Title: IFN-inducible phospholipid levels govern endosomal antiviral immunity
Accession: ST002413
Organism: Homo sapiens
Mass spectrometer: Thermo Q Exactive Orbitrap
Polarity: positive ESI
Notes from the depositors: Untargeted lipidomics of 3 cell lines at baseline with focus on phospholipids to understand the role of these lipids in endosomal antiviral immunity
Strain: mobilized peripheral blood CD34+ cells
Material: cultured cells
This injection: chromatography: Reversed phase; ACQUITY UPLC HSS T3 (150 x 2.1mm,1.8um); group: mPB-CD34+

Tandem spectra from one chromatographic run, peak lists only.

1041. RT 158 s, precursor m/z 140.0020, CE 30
55.0552 ... 3, 56.0504 ... 16, 57.0708 ... 8, 58.0660 ... 100, 59.0693 ... 4, 70.0659 ... 9, 72.0816 ... 36, 84.0815 ... 24, 86.0970 ... 5, 98.9759 ... 3, 113.0965 ... 3, 116.9721 ... 5, 124.1121 ... 4, 138.1273 ... 4

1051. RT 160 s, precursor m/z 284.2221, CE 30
59.0614 ... 47, 85.1021 ... 30, 88.8613 ... 31, 89.0602 ... 35, 104.9926 ... 41, 164.9298 ... 100

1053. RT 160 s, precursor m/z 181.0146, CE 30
86.0971 ... 4, 98.9758 ... 100, 116.9728 ... 13, 116.9861 ... 54, 119.0190 ... 6, 127.0156 ... 6, 134.9965 ... 16, 138.9924 ... 5, 139.9882 ... 7, 140.0021 ... 4, 140.1044 ... 6, 142.0352 ... 10, 142.1222 ... 5, 160.0453 ... 12

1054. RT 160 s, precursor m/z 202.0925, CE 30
98.9758 ... 87, 114.9830 ... 56, 116.9726 ... 20, 116.9862 ... 45, 118.9676 ... 25, 132.9931 ... 19, 133.9907 ... 15, 135.9564 ... 36, 153.9671 ... 40, 158.9724 ... 52, 160.0454 ... 15, 175.9854 ... 25, 176.9830 ... 100, 177.9805 ... 45

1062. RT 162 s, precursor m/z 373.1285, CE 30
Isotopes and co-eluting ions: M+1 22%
111.0449 ... 34, 157.1251 ... 34, 247.1298 ... 27, 343.0814 ... 92, 365.7845 ... 32, 373.1270 ... 100

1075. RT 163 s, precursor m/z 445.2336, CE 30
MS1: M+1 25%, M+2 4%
59.0613 ... 100, 65.0014 ... 2, 92.0780 ... 5, 111.1419 ... 3, 121.9094 ... 3, 296.8664 ... 3, 345.7186 ... 3, 398.8729 ... 3

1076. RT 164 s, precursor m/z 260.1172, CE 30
98.9758 ... 100, 114.9830 ... 10, 116.9862 ... 47, 134.9962 ... 11, 140.0018 ... 9, 158.0127 ... 15, 158.9726 ... 19, 160.0456 ... 17, 164.9302 ... 27, 175.9852 ... 11, 176.0233 ... 11, 176.9830 ... 36, 177.0434 ... 9, 194.9939 ... 7

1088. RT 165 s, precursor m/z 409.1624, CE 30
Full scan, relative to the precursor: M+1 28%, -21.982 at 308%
67.3322 ... 13, 78.4919 ... 15, 100.7554 ... 14, 111.4810 ... 17, 123.6188 ... 15, 188.7385 ... 16, 302.3707 ... 20, 409.1611 ... 100

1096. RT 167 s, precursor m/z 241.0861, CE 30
98.9758 ... 100, 114.9828 ... 8, 116.9724 ... 7, 116.9862 ... 50, 134.9965 ... 14, 140.0022 ... 16, 157.9751 ... 6, 158.0123 ... 19, 158.9726 ... 15, 160.0455 ... 17, 175.9853 ... 20, 176.0227 ... 6, 176.9831 ... 30, 177.9807 ... 8

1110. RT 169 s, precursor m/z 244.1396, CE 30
98.9758 ... 100, 101.0087 ... 16, 102.9685 ... 15, 116.9863 ... 58, 119.0191 ... 57, 134.9966 ... 22, 140.0016 ... 20, 142.0352 ... 62, 160.0457 ... 52, 161.0654 ... 56, 176.9825 ... 17, 177.9807 ... 30, 178.0551 ... 17, 179.0762 ... 18

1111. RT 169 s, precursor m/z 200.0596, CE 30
98.9758 ... 77, 114.9829 ... 44, 116.9725 ... 35, 116.9861 ... 45, 118.9677 ... 17, 131.9955 ... 17, 134.9967 ... 15, 135.9566 ... 24, 153.9671 ... 29, 157.9748 ... 17, 158.9724 ... 49, 175.9852 ... 66, 176.9830 ... 100, 177.9802 ... 31

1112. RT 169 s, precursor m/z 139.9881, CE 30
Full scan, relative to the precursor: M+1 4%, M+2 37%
55.0551 ... 3, 56.0504 ... 17, 57.0708 ... 8, 58.0660 ... 100, 59.0694 ... 4, 70.0659 ... 8, 72.0816 ... 39, 82.0657 ... 3, 84.0815 ... 25, 86.0970 ... 4, 98.9760 ... 3, 116.9722 ... 5, 124.1124 ... 4, 138.1277 ... 4

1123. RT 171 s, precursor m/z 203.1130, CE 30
98.9759 ... 95, 114.9828 ... 55, 116.9862 ... 49, 118.9675 ... 70, 119.0190 ... 35, 133.9912 ... 24, 135.9563 ... 24, 142.0349 ... 36, 153.9669 ... 32, 158.9728 ... 43, 159.9704 ... 29, 160.0459 ... 41, 176.9828 ... 80, 177.9805 ... 100

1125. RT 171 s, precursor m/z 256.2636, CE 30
95.0863 ... 23, 98.9757 ... 100, 116.9862 ... 31, 127.1115 ... 14, 157.9747 ... 29, 158.0126 ... 79, 175.9851 ... 84, 176.0228 ... 95, 193.9964 ... 25, 194.9933 ... 40, 251.7706 ... 17, 256.2631 ... 38

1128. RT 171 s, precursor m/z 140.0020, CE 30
55.0552 ... 2, 56.0504 ... 16, 57.0708 ... 7, 58.0660 ... 100, 59.0695 ... 3, 70.0660 ... 9, 72.0816 ... 35, 84.0815 ... 24, 86.0970 ... 4, 98.9757 ... 3, 116.9724 ... 5, 124.1124 ... 3, 138.0915 ... 3, 138.1275 ... 3

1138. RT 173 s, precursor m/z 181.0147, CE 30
98.9759 ... 100, 100.1128 ... 5, 116.9732 ... 11, 116.9862 ... 53, 118.9675 ... 5, 119.0192 ... 8, 134.9964 ... 18, 138.9924 ... 6, 139.9882 ... 9, 140.0018 ... 5, 140.1046 ... 8, 142.0350 ... 11, 142.9483 ... 5, 160.0455 ... 12

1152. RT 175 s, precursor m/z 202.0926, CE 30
98.9758 ... 83, 114.9830 ... 50, 116.9726 ... 17, 116.9861 ... 40, 118.9675 ... 20, 132.9930 ... 17, 134.9962 ... 13, 135.9566 ... 25, 153.9671 ... 32, 158.9725 ... 40, 160.0457 ... 14, 175.9850 ... 24, 176.9830 ... 100, 177.9805 ... 43

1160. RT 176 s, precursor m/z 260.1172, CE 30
98.9758 ... 100, 114.9830 ... 8, 116.9861 ... 54, 134.9963 ... 13, 140.0019 ... 13, 158.0126 ... 26, 158.9726 ... 19, 160.0453 ... 14, 164.9299 ... 24, 175.9851 ... 12, 176.0231 ... 13, 176.9831 ... 35, 177.0436 ... 13, 194.9935 ... 10

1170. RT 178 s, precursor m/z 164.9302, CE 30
61.0293 ... 33, 62.9826 ... 21, 101.0089 ... 25, 119.0192 ... 38, 123.0558 ... 12, 124.0246 ... 16, 124.0864 ... 11, 137.0300 ... 12, 142.0351 ... 100, 143.0362 ... 10, 144.0328 ... 17, 160.0457 ... 26, 162.1276 ... 24, 164.9300 ... 73

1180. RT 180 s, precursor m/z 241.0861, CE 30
98.9758 ... 100, 103.0759 ... 6, 114.9828 ... 6, 116.9862 ... 45, 134.9967 ... 14, 140.0020 ... 12, 142.0353 ... 6, 157.9743 ... 6, 158.0126 ... 17, 158.9727 ... 16, 160.0454 ... 16, 175.9850 ... 16, 176.9828 ... 19, 177.9801 ... 11

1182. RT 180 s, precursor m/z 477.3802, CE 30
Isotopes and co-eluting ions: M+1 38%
99.8628 ... 6, 102.1282 ... 100, 130.9074 ... 7, 407.7155 ... 8

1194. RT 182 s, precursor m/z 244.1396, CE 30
98.9757 ... 100, 101.0088 ... 34, 116.9863 ... 58, 119.0190 ... 88, 134.9964 ... 24, 137.0301 ... 15, 140.0025 ... 23, 142.0350 ... 38, 158.0124 ... 19, 160.0458 ... 64, 161.0659 ... 64, 162.0427 ... 17, 177.9805 ... 23, 178.0554 ... 17

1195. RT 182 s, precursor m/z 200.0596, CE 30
98.9759 ... 90, 114.9830 ... 54, 116.9724 ... 42, 116.9861 ... 48, 118.9676 ... 19, 131.9954 ... 18, 132.9932 ... 16, 135.9565 ... 24, 153.9671 ... 34, 157.9747 ... 15, 158.9724 ... 46, 175.9853 ... 63, 176.9830 ... 100, 177.9803 ... 34

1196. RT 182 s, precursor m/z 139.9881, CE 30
55.0552 ... 3, 56.0504 ... 15, 57.0708 ... 8, 58.0661 ... 100, 59.0694 ... 3, 67.0551 ... 3, 70.0660 ... 9, 72.0816 ... 36, 84.0815 ... 25, 86.0971 ... 3, 116.9723 ... 4, 124.1122 ... 4, 138.0916 ... 2, 138.1280 ... 3

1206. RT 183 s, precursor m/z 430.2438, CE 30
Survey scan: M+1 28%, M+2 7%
123.1168 ... 27, 124.0476 ... 23, 150.0500 ... 22, 154.1414 ... 30, 159.0651 ... 36, 216.1229 ... 100, 388.2911 ... 25

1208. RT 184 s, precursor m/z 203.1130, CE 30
98.9759 ... 91, 114.9829 ... 44, 116.9861 ... 42, 118.9678 ... 61, 119.0191 ... 31, 133.9911 ... 27, 135.9564 ... 29, 153.9666 ... 39, 158.9727 ... 26, 159.9702 ... 26, 160.0453 ... 35, 164.9303 ... 27, 176.9831 ... 80, 177.9806 ... 100

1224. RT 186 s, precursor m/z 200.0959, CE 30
98.9759 ... 91, 114.9829 ... 46, 116.9724 ... 34, 116.9861 ... 39, 118.9676 ... 17, 131.9956 ... 20, 132.9932 ... 17, 134.9969 ... 16, 135.9566 ... 31, 153.9672 ... 31, 158.9725 ... 50, 175.9852 ... 61, 176.9830 ... 100, 177.9802 ... 34

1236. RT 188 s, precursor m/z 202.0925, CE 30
98.9758 ... 82, 114.9830 ... 44, 116.9729 ... 18, 116.9862 ... 43, 118.9675 ... 25, 132.9932 ... 16, 134.9965 ... 14, 135.9567 ... 29, 153.9670 ... 35, 158.9725 ... 49, 160.0458 ... 14, 175.9851 ... 25, 176.9831 ... 100, 177.9803 ... 32

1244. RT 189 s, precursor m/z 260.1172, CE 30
98.9759 ... 100, 114.9830 ... 8, 116.9862 ... 50, 132.1384 ... 7, 134.9964 ... 14, 140.0018 ... 11, 158.0127 ... 22, 158.9727 ... 19, 160.0453 ... 16, 164.9302 ... 16, 175.9850 ... 13, 176.0233 ... 10, 176.9835 ... 26, 177.0432 ... 12

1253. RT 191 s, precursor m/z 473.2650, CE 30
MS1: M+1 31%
59.0612 ... 100, 90.1060 ... 19, 197.0219 ... 21, 279.0406 ... 24, 354.0659 ... 25
